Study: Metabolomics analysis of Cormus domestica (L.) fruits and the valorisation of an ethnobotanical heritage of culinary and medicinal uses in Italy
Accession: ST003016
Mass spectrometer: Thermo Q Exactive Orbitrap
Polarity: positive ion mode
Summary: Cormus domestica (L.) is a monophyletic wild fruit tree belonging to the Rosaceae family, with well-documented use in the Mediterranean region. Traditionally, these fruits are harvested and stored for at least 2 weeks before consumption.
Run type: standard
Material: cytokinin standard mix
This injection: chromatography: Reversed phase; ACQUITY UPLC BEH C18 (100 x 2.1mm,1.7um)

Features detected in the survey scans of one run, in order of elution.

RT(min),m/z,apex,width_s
11.47,622.8413,2.8e5,4
11.48,116.9906,4.5e5,4
11.48,117.1466,3.0e5,24
11.48,289.1773,3.0e5,10
11.48,149.9718,2.8e5,9
11.48,109.1010,2.8e5,4
11.49,255.1490,2.9e5,2
11.49,875.7303,8.3e5,1
11.49,155.0008,3.5e5,23
11.49,172.0942,3.3e5,36
11.50,444.4043,2.1e6,2
11.50,472.4356,1.4e6,2
11.50,149.0071,8.0e5,28
11.50,517.3471,7.7e5,2
11.50,486.4513,5.7e5,1
11.50,511.3303,5.4e5,2
11.50,421.3287,5.0e5,4
11.50,298.1996,3.0e5,13
11.50,216.9993,2.9e5,9
11.50,139.1116,2.8e5,3
11.50,488.4308,8.2e5,2
11.50,839.6365,5.5e5,2
11.50,116.9901,5.1e5,8
11.50,411.4307,4.7e5,1
11.50,456.4042,4.1e5,2
11.50,176.0227,3.8e5,14
11.50,333.0485,3.7e5,43
11.50,440.8689,3.1e5,3
11.50,196.0138,3.0e5,10
11.50,297.0491,2.9e5,4
11.51,374.3390,2.0e6,2
11.51,235.0849,3.3e5,8
11.51,541.1204,1.7e6,2
11.52,149.0230,1.8e6,8
11.52,580.1911,5.7e5,2
11.52,564.1965,3.3e5,1
11.52,479.3701,2.7e5,2
11.52,104.1068,3.3e5,14
11.52,203.0425,2.8e5,12
11.53,88.9524,3.6e5,41
11.53,303.1473,3.0e5,3
11.54,87.0831,3.9e5,2
11.54,231.0837,3.2e5,7
11.54,297.0491,3.1e5,3
11.54,125.1072,3.0e5,20
11.54,485.3027,2.7e5,1
11.54,141.9583,8.9e5,2
11.54,149.0184,7.1e5,5
11.54,145.0494,6.9e5,9
11.54,581.4382,5.4e5,2
11.54,133.0396,3.0e5,2
11.54,184.9768,2.9e5,4
11.55,425.3619,5.5e5,9
11.55,104.0704,2.7e5,4
11.55,183.0262,2.8e5,7
11.56,211.1300,3.6e5,34
11.56,288.9895,3.4e5,27
11.56,101.0031,3.0e5,2
11.57,116.9814,6.6e5,19
11.57,517.3477,4.3e5,2
11.57,732.8320,3.0e5,2
11.57,109.1011,2.9e5,5
11.57,116.9718,2.8e5,11
11.57,465.3336,1.4e6,2
11.57,472.4356,7.1e5,2
11.57,839.6366,3.9e5,2
11.57,486.4511,3.6e5,2
11.58,362.3391,7.0e5,2
11.58,340.3571,3.9e5,2
11.58,389.3969,2.7e5,5
11.58,521.3809,7.0e5,2
11.58,479.2587,4.4e5,2
11.59,104.1068,3.1e5,13
11.59,584.8378,2.8e5,3
11.59,551.6313,2.7e5,4
11.60,441.3335,2.3e6,2
11.60,388.3546,3.8e5,2
11.60,362.2406,3.1e5,14
11.60,132.1017,3.1e5,20
11.60,149.9717,3.0e5,3
11.60,269.1721,3.5e5,43
11.60,153.0520,3.5e5,52
11.60,183.0262,3.0e5,12
11.60,89.9608,2.9e5,3
11.60,238.8837,2.9e5,3
11.61,149.0181,6.0e5,1
11.61,501.3757,3.1e5,15
11.61,257.1357,3.0e5,17
11.61,363.9294,2.7e5,4
11.61,162.9915,1.0e6,19
11.61,128.9888,3.3e5,4
11.61,227.0886,3.1e5,5
11.61,265.1408,2.9e5,12
11.61,255.1489,2.7e5,4
11.62,368.3884,1.5e6,2
11.62,145.0492,6.0e5,1
11.62,390.3703,1.3e6,2
11.62,215.0522,2.7e5,3
11.63,259.0938,4.8e5,58
11.63,128.0703,3.0e5,8
